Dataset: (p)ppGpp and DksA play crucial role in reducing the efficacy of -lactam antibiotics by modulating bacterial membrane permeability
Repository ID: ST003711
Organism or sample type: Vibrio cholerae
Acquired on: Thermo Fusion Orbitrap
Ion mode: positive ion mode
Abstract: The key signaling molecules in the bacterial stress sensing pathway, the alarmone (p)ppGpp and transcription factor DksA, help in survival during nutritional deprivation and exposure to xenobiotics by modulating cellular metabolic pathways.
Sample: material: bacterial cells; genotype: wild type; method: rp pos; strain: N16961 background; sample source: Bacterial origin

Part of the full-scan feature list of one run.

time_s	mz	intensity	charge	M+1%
627	421.3292	1.7e4	-	-
627	467.4095	1.4e4	-	-
629	673.5492	3.8e4	1	41
629	168.9803	3.5e4	-	-
629	328.3210	3.2e4	-	-
629	249.1852	1.8e4	-	-
629	339.1932	1.6e4	-	-
631	425.3050	2.8e4	-	-
631	256.1600	2.7e4	-	-
631	468.3000	2.4e4	-	-
631	233.1900	2.1e4	-	-
633	429.4052	4.5e4	-	-
633	471.4157	3.1e4	-	-
633	457.4365	2.9e4	-	-
633	513.6433	2.4e4	-	-
633	809.4205	2.3e4	-	-
633	263.2370	1.8e4	-	-
635	257.1901	3.2e4	-	-
635	399.2052	3.0e4	-	-
635	706.5023	2.9e4	-	-
635	527.2359	2.6e4	-	-
635	425.1347	2.4e4	-	-
635	417.2155	2.4e4	-	-
635	521.2189	2.4e4	-	-
635	414.4306	2.4e4	-	-
635	373.1211	1.5e4	-	-
635	644.5094	1.4e4	-	-
635	772.6143	1.4e4	-	-
636	685.4356	4.2e4	-	-
636	341.2000	3.7e4	-	-
636	429.1616	3.4e4	-	-
636	421.1999	3.2e4	-	-
636	69.0700	2.9e4	-	-
636	365.2651	2.9e4	-	-
636	301.2165	2.8e4	-	-
636	285.2214	2.5e4	-	-
636	431.2311	2.3e4	-	-
636	470.3324	2.3e4	-	-
636	269.1902	2.2e4	-	-
636	417.1028	2.0e4	-	-
636	686.3491	1.9e4	-	-
636	433.1555	1.7e4	-	-
636	563.4649	1.2e4	-	-
638	553.3897	4.6e4	1	49
638	369.2314	4.0e4	-	-
638	558.4628	3.4e4	-	-
638	353.2663	2.6e4	-	-
638	383.1563	2.1e4	-	-
638	181.0288	1.1e4	-	-
640	245.1901	2.7e4	-	-
640	684.5621	1.8e4	-	-
640	113.0962	9.7e3	-	-
642	217.1587	4.6e4	-	-
642	312.3261	4.4e4	-	-
642	253.2165	3.5e4	-	-
642	443.2051	3.4e4	-	-
642	431.1787	2.2e4	-	-
642	267.2683	1.5e4	-	-
642	141.1274	1.3e4	-	-
643	408.3085	2.5e4	-	-
643	245.0508	2.1e4	-	-
643	523.3605	2.0e4	-	-
643	612.5563	1.7e4	-	-
643	649.4654	1.5e4	-	-
643	124.0394	1.3e4	-	-
643	120.9808	1.3e4	-	-
643	167.0131	1.3e4	-	-
643	253.2526	1.2e4	-	-
643	665.4607	1.1e4	-	-
645	401.3415	4.1e4	-	-
645	275.2370	3.7e4	-	-
645	362.1584	2.4e4	-	-
645	589.4806	1.7e4	-	-
645	467.2767	1.6e4	-	-
645	610.5406	1.4e4	-	-
647	318.2640	2.5e4	-	-
647	610.1842	2.4e4	-	-
647	617.5121	2.3e4	-	-
647	410.0504	2.0e4	3	93
647	721.8326	1.8e4	-	-
647	355.2843	1.3e4	-	-
649	327.2517	3.0e4	-	-
649	483.3680	1.8e4	-	-
649	307.2254	1.6e4	-	-
649	229.1410	1.3e4	-	-
649	537.3947	1.1e4	-	-
650	664.4569	4.7e4	-	-
650	265.2526	2.9e4	-	-
650	316.2847	2.7e4	-	-
650	498.4001	2.5e4	-	-
650	331.2261	1.8e4	-	-
650	316.2127	1.1e4	-	-
652	375.2506	4.6e4	-	-
652	482.8125	3.3e4	-	-
652	318.3003	2.3e4	-	-
652	388.3550	2.3e4	-	-
652	514.6511	1.5e4	-	-
652	824.5226	1.2e4	-	-
654	414.3215	4.8e4	-	-
654	460.7996	4.5e4	-	-
654	810.5574	4.1e4	-	-
654	485.3473	3.8e4	-	-
654	435.2156	3.1e4	-	-
654	328.2846	3.1e4	-	-
654	343.2245	2.9e4	-	-
654	766.1937	2.1e4	-	-
654	686.4391	1.9e4	-	-
654	463.2775	1.8e4	-	-
654	526.3043	1.8e4	-	-
654	399.2720	1.7e4	-	-
654	383.3308	1.4e4	-	-
654	383.3151	1.4e4	-	-
654	113.0190	1.4e4	-	-
654	216.1287	1.2e4	-	-
654	154.1308	1.2e4	-	-
654	163.9876	1.1e4	-	-
656	445.1705	4.0e4	-	-
656	325.2350	3.6e4	-	-
656	719.3362	3.6e4	1	34
656	443.1774	2.7e4	-	-
656	510.2496	2.0e4	-	-
656	431.1184	1.9e4	-	-
656	447.1712	1.7e4	-	-
656	267.0327	1.6e4	-	-
656	639.5755	1.3e4	-	-
658	697.3542	3.4e4	-	-
658	321.2062	3.2e4	-	-
658	343.1879	3.1e4	-	-
658	439.1504	2.2e4	-	-
658	413.2207	2.1e4	-	-
658	445.2471	2.0e4	-	-
658	433.1333	1.9e4	-	-
659	180.0512	3.6e4	-	-
659	231.1744	3.6e4	-	-
659	397.1721	2.9e4	-	-
659	595.5855	2.7e4	-	-
659	751.1836	2.7e4	-	-
659	537.5355	1.8e4	-	-
659	693.5581	1.7e4	-	-
659	965.6509	1.3e4	-	-
661	649.4497	4.7e4	-	-
661	539.4153	4.7e4	-	-
661	732.5469	2.3e4	-	-
661	685.2034	1.3e4	-	-
661	955.1358	1.3e4	-	-
661	152.0165	1.2e4	-	-
663	410.3851	2.0e4	-	-
665	341.3049	4.1e4	-	-
665	764.5412	2.5e4	-	-
665	749.5322	1.8e4	-	-
665	137.0962	1.4e4	-	-
665	311.2576	1.4e4	-	-
666	678.4696	3.9e4	-	-
666	376.2977	3.2e4	-	-
666	383.3998	3.2e4	-	-
666	451.4262	3.0e4	-	-
666	271.2057	2.8e4	-	-
666	382.4408	2.4e4	-	-
666	936.2988	1.6e4	-	-
666	225.2213	1.3e4	-	-
668	615.4963	2.0e4	-	-
668	300.2614	1.8e4	-	-
668	933.1234	1.5e4	-	-
668	980.6638	1.4e4	-	-
668	113.0598	1.2e4	-	-
668	183.1744	1.2e4	-	-
670	351.2506	3.6e4	-	-
670	749.8661	2.8e4	-	-
670	737.1772	2.2e4	-	-
670	949.6558	1.9e4	-	-
670	980.3285	1.8e4	-	-
670	994.6722	1.7e4	3	100
670	263.2370	1.6e4	-	-
670	120.9806	1.5e4	-	-
670	233.1900	1.4e4	-	-
670	561.4490	1.2e4	-	-
673	508.5818	2.1e4	-	-
673	175.1329	1.3e4	-	-
675	523.2342	4.1e4	-	-
675	934.6440	2.3e4	-	-
675	720.1808	2.2e4	-	-
675	954.8852	1.6e4	-	-
675	537.5351	1.2e4	-	-
677	437.3601	3.0e4	-	-
677	367.3360	2.6e4	-	-
677	551.5036	1.6e4	-	-
677	591.4964	1.4e4	-	-
677	193.1199	1.4e4	-	-
677	443.2140	1.4e4	-	-
677	90.9768	1.1e4	-	-
677	563.4649	1.1e4	-	-
679	540.4105	3.6e4	-	-
679	618.5794	3.5e4	-	-
679	386.3993	3.4e4	-	-
679	540.5351	3.0e4	-	-
679	751.8524	2.2e4	-	-
679	311.2558	2.2e4	-	-
679	154.9647	1.8e4	-	-
679	663.5701	1.2e4	-	-
679	287.2368	1.2e4	-	-
680	702.5362	4.0e4	-	-
680	452.3583	3.9e4	-	-
680	751.5179	3.7e4	-	-
680	457.3136	3.6e4	-	-
680	553.4311	3.4e4	-	-
680	350.3265	3.2e4	-	-
680	454.4256	2.7e4	-	-
680	707.4914	2.5e4	-	-
680	746.5622	2.4e4	-	-
680	753.1699	2.3e4	-	-
680	333.3000	2.2e4	-	-
680	358.2411	1.7e4	-	-
680	950.6411	1.3e4	-	-
680	495.4410	1.3e4	-	-
682	643.5274	3.6e4	-	-
682	413.2874	3.4e4	-	-
682	582.5822	3.1e4	-	-
682	369.3516	2.2e4	-	-
682	663.4667	1.9e4	-	-
682	120.9803	1.7e4	-	-
682	577.5192	1.4e4	-	-
682	443.1371	1.2e4	-	-
682	136.0618	1.2e4	-	-
682	649.4652	1.1e4	-	-
682	158.0125	1.1e4	-	-
684	410.0504	1.5e4	-	-
684	106.9638	1.4e4	-	-
684	944.1298	1.3e4	-	-
684	103.0061	1.3e4	-	-
686	356.3160	4.3e4	-	-
686	339.2894	3.9e4	-	-
686	653.4414	3.4e4	-	-
686	736.5079	2.7e4	3	124
686	523.4722	1.6e4	-	-
686	149.0961	1.4e4	-	-
686	422.2944	1.3e4	-	-
686	177.9807	1.2e4	-	-
686	537.3948	1.1e4	-	-
686	411.3833	1.0e4	-	-
688	638.5720	2.8e4	1	47
688	738.1603	2.0e4	3	82
688	986.6494	1.6e4	-	-
688	921.6237	1.6e4	-	-
688	88.0839	1.5e4	-	-
688	723.8190	1.3e4	-	-
688	383.3157	1.2e4	-	-
689	734.8563	2.2e4	3	123
689	559.8910	2.1e4	-	-
689	722.1670	2.0e4	-	-
689	535.4004	1.9e4	-	-
689	936.6343	1.5e4	-	-
689	284.2665	1.3e4	-	-
689	521.4565	1.1e4	-	-
691	353.2299	2.6e4	-	-
691	515.8650	2.6e4	-	-
691	469.3289	2.3e4	-	-
691	688.6026	2.2e4	-	-
691	519.4403	1.9e4	-	-
691	348.2746	1.8e4	-	-
691	764.2074	1.6e4	-	-
691	195.0992	1.1e4	-	-
693	608.3924	4.6e4	-	-
693	471.8387	2.5e4	-	-
693	720.5154	2.2e4	-	-
693	750.2008	2.1e4	-	-
693	764.8758	1.6e4	-	-
693	348.3242	1.4e4	-	-
693	407.3325	1.3e4	-	-
693	410.3850	1.3e4	-	-
693	281.2476	9.1e3	-	-
695	368.4252	2.5e4	-	-
695	684.2030	2.4e4	1	61
695	704.4860	1.5e4	-	-
695	467.4096	1.3e4	-	-
696	615.4965	1.7e4	-	-
696	341.3051	1.4e4	-	-
698	363.2486	4.5e4	-	-
698	656.4262	2.6e4	-	-
698	399.3470	2.5e4	-	-
698	421.3291	2.4e4	-	-
698	136.9542	2.3e4	-	-
698	644.5306	1.7e4	-	-
698	647.5588	1.6e4	-	-
698	193.1199	1.4e4	-	-
698	90.9768	1.1e4	-	-
698	75.0999	1.0e4	-	-
698	533.4546	9.1e3	-	-
700	336.6993	2.9e4	2	44
700	477.2928	2.6e4	-	-
700	382.3316	2.2e4	-	-
700	181.0495	1.8e4	-	-
700	319.1416	1.8e4	-	-
700	179.0224	1.2e4	-	-
702	552.3530	4.0e4	-	-
702	464.3733	2.1e4	-	-
702	436.3415	2.0e4	-	-
702	478.3526	2.0e4	-	-
702	400.4150	1.8e4	-	-
702	164.1046	1.6e4	-	-
702	453.3705	1.1e4	-	-
703	287.2369	3.9e4	-	-
703	429.2403	3.8e4	-	-
705	270.2792	3.2e4	-	-
705	706.5016	2.7e4	1	49
705	499.2749	2.5e4	-	-
705	343.1315	1.8e4	-	-
705	302.1444	1.7e4	-	-
705	388.3422	1.5e4	-	-
705	174.9445	1.4e4	-	-
705	313.1986	1.2e4	-	-
705	173.0785	1.2e4	-	-
705	192.8452	1.2e4	-	-
705	164.9157	1.1e4	-	-
705	394.3011	9.3e3	-	-
707	152.9693	4.6e4	-	-
707	584.4734	3.2e4	-	-
707	678.4699	2.7e4	-	-
707	369.2976	2.5e4	-	-
707	628.4995	2.1e4	-	-
707	545.4023	2.0e4	-	-
707	589.4286	2.0e4	-	-
707	247.2056	2.0e4	-	-
707	325.2713	1.6e4	-	-
707	206.1023	1.3e4	-	-
707	432.2382	1.0e4	-	-
707	183.0998	9.6e3	-	-
709	161.0937	3.9e4	-	-
709	501.3763	3.7e4	-	-
709	413.3237	3.3e4	-	-
709	408.3685	3.0e4	-	-
709	452.3946	3.0e4	-	-
709	71.9520	2.7e4	-	-
709	175.9852	2.6e4	-	-
709	415.1826	2.3e4	-	-
709	391.3418	2.1e4	-	-
709	120.0268	1.5e4	-	-
709	371.1741	1.4e4	-	-
709	137.0295	1.3e4	-	-
709	185.0802	1.1e4	-	-
709	131.0016	1.1e4	-	-
709	82.9450	1.1e4	-	-
709	218.0280	1.1e4	-	-
709	141.0311	1.0e4	-	-
709	122.9295	1.0e4	-	-
709	230.9663	9.6e3	-	-
709	213.1464	9.6e3	-	-
709	99.0918	8.3e3	-	-
709	255.0905	8.2e3	-	-
710	150.0155	3.5e4	-	-
710	158.0125	3.2e4	-	-
710	341.8147	3.0e4	-	-
710	167.0227	3.0e4	-	-
710	105.0398	3.0e4	-	-
710	194.9998	2.7e4	-	-
710	151.0452	2.7e4	-	-
710	143.9969	2.6e4	-	-
710	152.9471	2.0e4	-	-
710	135.9999	1.9e4	-	-
710	401.1671	1.7e4	-	-
710	175.0358	1.6e4	-	-
710	247.0853	1.6e4	-	-
710	455.7516	1.6e4	-	-
710	143.9591	1.5e4	-	-
710	229.1410	1.4e4	-	-
710	435.3682	1.1e4	-	-
710	186.1182	1.1e4	-	-
710	121.9881	1.1e4	-	-
710	214.9176	1.1e4	-	-
710	254.9256	1.0e4	-	-
710	144.9921	1.0e4	-	-
710	394.3470	9.4e3	-	-
710	241.1410	9.0e3	-	-
710	169.0472	8.5e3	-	-
712	285.1911	4.1e4	-	-
712	246.9438	2.3e4	-	-
712	162.9588	2.2e4	-	-
712	236.9150	2.0e4	-	-
712	478.3680	1.9e4	-	-
712	142.9184	1.4e4	-	-
712	485.8116	1.4e4	-	-
712	190.8481	1.3e4	-	-
712	452.2774	1.3e4	-	-
712	284.2666	1.2e4	-	-
712	161.9696	1.1e4	-	-
712	250.1034	9.0e3	-	-
712	239.0890	8.5e3	-	-
714	359.2105	3.2e4	-	-
714	219.0540	2.1e4	-	-
714	317.1272	1.5e4	-	-
714	238.9455	1.2e4	-	-
714	171.1015	1.1e4	-	-
714	175.0278	1.0e4	-	-
714	524.3713	8.6e3	-	-
714	238.9120	7.5e3	-	-
716	393.2976	4.0e4	-	-
716	180.9842	2.8e4	-	-
716	153.0071	2.5e4	-	-
716	197.0178	2.3e4	-	-
716	219.0275	1.6e4	-	-
716	252.9611	1.5e4	-	-
